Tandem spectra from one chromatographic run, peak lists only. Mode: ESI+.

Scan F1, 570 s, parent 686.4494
<peaks>
- 130.150  5
- 177.112  8
- 226.948  6
- 548.718  5
- 549.310  5
- 549.487  10
- 551.495  16
- 675.441  5
- 683.429  20
- 683.483  6
- 683.971  21
- 684.474  27
- 684.625  5
- 686.450  100
</peaks>

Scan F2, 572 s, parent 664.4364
<peaks>
- 305.154  5
- 309.356  5
- 353.296  7
- 362.935  5
- 505.321  5
- 523.468  7
- 527.295  7
- 629.860  6
- 653.975  6
- 661.329  5
- 661.961  19
- 662.310  6
- 662.460  24
- 664.437  100
</peaks>

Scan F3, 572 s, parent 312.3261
<peaks>
- 186.060  4
- 214.851  5
- 220.883  4
- 249.293  5
- 263.010  5
- 272.109  4
- 272.969  4
- 296.335  6
- 306.891  4
- 310.220  6
- 310.263  4
- 312.325  100
</peaks>

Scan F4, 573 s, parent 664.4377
<peaks>
- 133.087  3
- 144.075  3
- 221.140  5
- 232.129  3
- 289.175  3
- 325.954  3
- 326.292  3
- 532.903  3
- 648.050  3
- 653.443  3
- 661.143  3
- 661.960  12
- 662.459  12
- 664.434  100
</peaks>

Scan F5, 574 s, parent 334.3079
<peaks>
- 129.984  6
- 137.137  5
- 149.129  9
- 173.054  7
- 184.887  6
- 222.922  6
- 230.830  7
- 232.921  6
- 309.258  9
- 318.301  8
- 330.886  9
- 332.286  6
- 332.332  6
- 334.306  100
</peaks>

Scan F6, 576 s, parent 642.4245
<peaks>
- 188.109  2
- 295.263  2
- 314.751  4
- 320.185  2
- 380.792  2
- 527.396  2
- 631.439  3
- 631.934  4
- 632.425  4
- 633.880  2
- 639.405  16
- 639.945  21
- 640.447  12
- 642.423  100
</peaks>

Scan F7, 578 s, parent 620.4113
<peaks>
- 166.088  5
- 188.115  4
- 251.200  4
- 310.032  4
- 316.384  4
- 354.230  5
- 419.229  4
- 463.249  4
- 485.338  5
- 609.409  7
- 617.935  12
- 618.437  10
- 618.818  5
- 620.410  100
</peaks>

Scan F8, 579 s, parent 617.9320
<peaks>
- 134.083  12
- 177.111  26
- 226.953  18
- 245.129  13
- 265.173  13
- 380.781  11
- 391.198  11
- 435.222  11
- 601.431  12
- 609.382  12
- 609.418  18
- 609.918  33
- 615.961  20
- 617.935  100
</peaks>

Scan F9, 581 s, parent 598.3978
<peaks>
- 103.078  4
- 127.148  3
- 133.088  4
- 221.142  4
- 232.132  4
- 287.149  4
- 289.253  4
- 403.188  3
- 587.395  5
- 588.729  4
- 595.383  18
- 595.921  10
- 596.409  10
- 598.397  100
</peaks>

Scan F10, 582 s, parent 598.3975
<peaks>
- 254.137  2
- 298.161  2
- 358.273  3
- 362.922  2
- 421.236  3
- 455.348  2
- 564.248  2
- 567.352  2
- 587.413  4
- 587.904  5
- 595.380  13
- 595.920  13
- 596.414  10
- 598.398  100
</peaks>

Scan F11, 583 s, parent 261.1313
<peaks>
- 114.150  6
- 175.066  10
- 199.149  4
- 201.233  4
- 220.056  5
- 226.767  4
- 246.083  4
- 259.107  4
- 261.132  100
</peaks>

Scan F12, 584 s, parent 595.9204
<peaks>
- 144.079  29
- 149.109  24
- 166.085  26
- 297.308  40
- 303.162  26
- 342.195  24
- 421.233  28
- 425.440  24
- 439.754  24
- 458.828  26
- 587.406  32
- 593.877  26
- 594.362  37
- 595.919  100
</peaks>

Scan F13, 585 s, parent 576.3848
<peaks>
- 133.091  4
- 144.087  2
- 221.140  2
- 232.133  3
- 254.144  3
- 276.161  2
- 377.211  3
- 439.249  2
- 525.840  2
- 565.387  6
- 565.893  8
- 573.904  6
- 574.402  13
- 576.383  100
</peaks>

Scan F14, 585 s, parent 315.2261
<peaks>
- 145.096  5
- 152.000  5
- 175.066  6
- 177.074  5
- 245.147  4
- 283.871  4
- 284.260  5
- 305.063  5
- 306.967  6
- 312.320  5
- 313.210  9
- 313.330  4
- 313.700  7
- 315.225  100
</peaks>

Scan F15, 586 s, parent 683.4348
<peaks>
- 157.102  12
- 162.016  11
- 173.075  9
- 223.023  11
- 226.959  9
- 233.173  10
- 383.924  12
- 392.943  9
- 518.239  9
- 525.347  11
- 583.869  9
- 602.857  9
- 680.436  9
- 683.436  100
</peaks>

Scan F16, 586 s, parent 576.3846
<peaks>
- 144.077  3
- 232.126  2
- 336.757  2
- 343.348  2
- 362.922  3
- 402.801  2
- 439.252  2
- 501.397  2
- 565.400  3
- 565.892  8
- 566.399  4
- 573.911  6
- 574.407  12
- 576.383  100
</peaks>

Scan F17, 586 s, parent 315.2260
<peaks>
- 176.064  7
- 245.104  7
- 284.831  9
- 301.194  7
- 313.209  12
- 315.225  100
</peaks>

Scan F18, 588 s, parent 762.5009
<peaks>
- 167.979  6
- 184.073  100
- 185.081  6
- 328.228  7
- 441.240  10
- 463.225  7
- 506.254  7
- 575.501  12
- 577.513  8
- 758.561  9
- 759.564  8
- 760.478  10
- 760.578  30
- 762.503  55
</peaks>

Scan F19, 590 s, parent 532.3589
<peaks>
- 107.969  5
- 135.006  8
- 232.126  4
- 254.142  5
- 336.254  4
- 395.224  5
- 396.718  4
- 473.346  5
- 486.342  5
- 521.355  12
- 521.874  8
- 529.885  7
- 530.322  6
- 532.359  100
</peaks>

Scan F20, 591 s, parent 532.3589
<peaks>
- 221.137  4
- 336.261  3
- 373.714  4
- 395.224  4
- 395.725  4
- 515.376  3
- 521.370  10
- 521.866  6
- 522.375  5
- 525.285  3
- 529.878  7
- 530.381  8
- 530.817  3
- 532.357  100
</peaks>

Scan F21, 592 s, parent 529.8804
<peaks>
- 133.084  25
- 177.115  17
- 232.127  19
- 373.251  16
- 377.217  20
- 395.225  35
- 395.724  21
- 397.229  16
- 518.880  16
- 521.367  73
- 521.873  49
- 527.274  16
- 527.389  100
- 529.882  90
</peaks>

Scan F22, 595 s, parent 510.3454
<peaks>
- 133.092  2
- 178.111  2
- 199.093  3
- 373.210  4
- 477.515  3
- 499.352  8
- 499.853  11
- 506.820  2
- 507.316  7
- 507.868  3
- 508.193  3
- 508.345  3
- 508.542  9
- 510.345  100
</peaks>

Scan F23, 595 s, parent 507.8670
<peaks>
- 144.077  66
- 210.115  30
- 232.105  22
- 254.139  20
- 329.188  19
- 358.776  21
- 373.210  53
- 479.255  20
- 496.907  20
- 499.354  100
- 499.858  48
- 500.350  35
- 505.527  23
- 507.867  61
</peaks>

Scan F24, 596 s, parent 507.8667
<peaks>
- 188.103  50
- 214.122  30
- 232.126  31
- 254.141  33
- 306.169  32
- 318.149  31
- 373.209  49
- 373.711  31
- 437.287  39
- 496.885  45
- 499.352  100
- 499.857  49
- 500.359  48
- 507.869  31
</peaks>

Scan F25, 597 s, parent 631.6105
<peaks>
- 226.956  7
- 254.112  8
- 320.290  35
- 321.293  11
- 334.308  100
- 335.113  7
- 335.309  39
- 362.919  12
- 375.329  8
- 493.422  20
- 494.419  19
- 573.849  7
- 596.882  7
- 628.333  8
</peaks>

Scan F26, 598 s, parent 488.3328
<peaks>
- 144.077  2
- 177.110  4
- 210.114  3
- 232.127  3
- 254.140  3
- 351.195  3
- 351.700  3
- 477.334  4
- 477.840  7
- 485.295  3
- 485.855  5
- 486.290  4
- 486.349  3
- 488.332  100
</peaks>

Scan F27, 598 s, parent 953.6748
<peaks>
- 200.950  6
- 226.951  8
- 270.978  11
- 280.999  7
- 362.922  7
- 430.910  8
- 444.930  10
- 517.216  6
- 521.278  7
- 762.510  10
- 949.704  16
- 950.710  12
- 951.526  7
- 953.673  100
</peaks>

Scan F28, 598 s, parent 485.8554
<peaks>
- 122.062  44
- 142.171  44
- 232.130  71
- 245.063  38
- 276.123  41
- 351.201  72
- 444.338  41
- 477.339  100
- 478.342  81
- 478.837  43
- 481.262  75
- 483.268  50
- 483.362  39
- 485.849  61
</peaks>

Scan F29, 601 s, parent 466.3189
<peaks>
- 188.104  3
- 221.137  5
- 221.975  3
- 265.962  6
- 329.185  3
- 455.322  4
- 455.825  5
- 456.332  7
- 463.287  8
- 463.785  10
- 463.841  5
- 464.209  4
- 464.306  7
- 466.320  100
</peaks>

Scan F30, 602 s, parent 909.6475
<peaks>
- 67.044  4
- 81.112  4
- 177.104  4
- 226.949  5
- 634.878  6
- 702.858  6
- 727.986  4
- 770.843  4
- 773.423  4
- 783.827  4
- 860.242  4
- 905.683  5
- 906.689  4
- 909.649  100
</peaks>

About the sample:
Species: Pseudomonas
Acquired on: maXis
Preparation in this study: Bacterial cultures extracted with ethyl acetate or methanol; LC-MS on a maXis qTOF.
Extract: methanol
Dataset: Pseudomonas Isolates HumanLung CF
Accession: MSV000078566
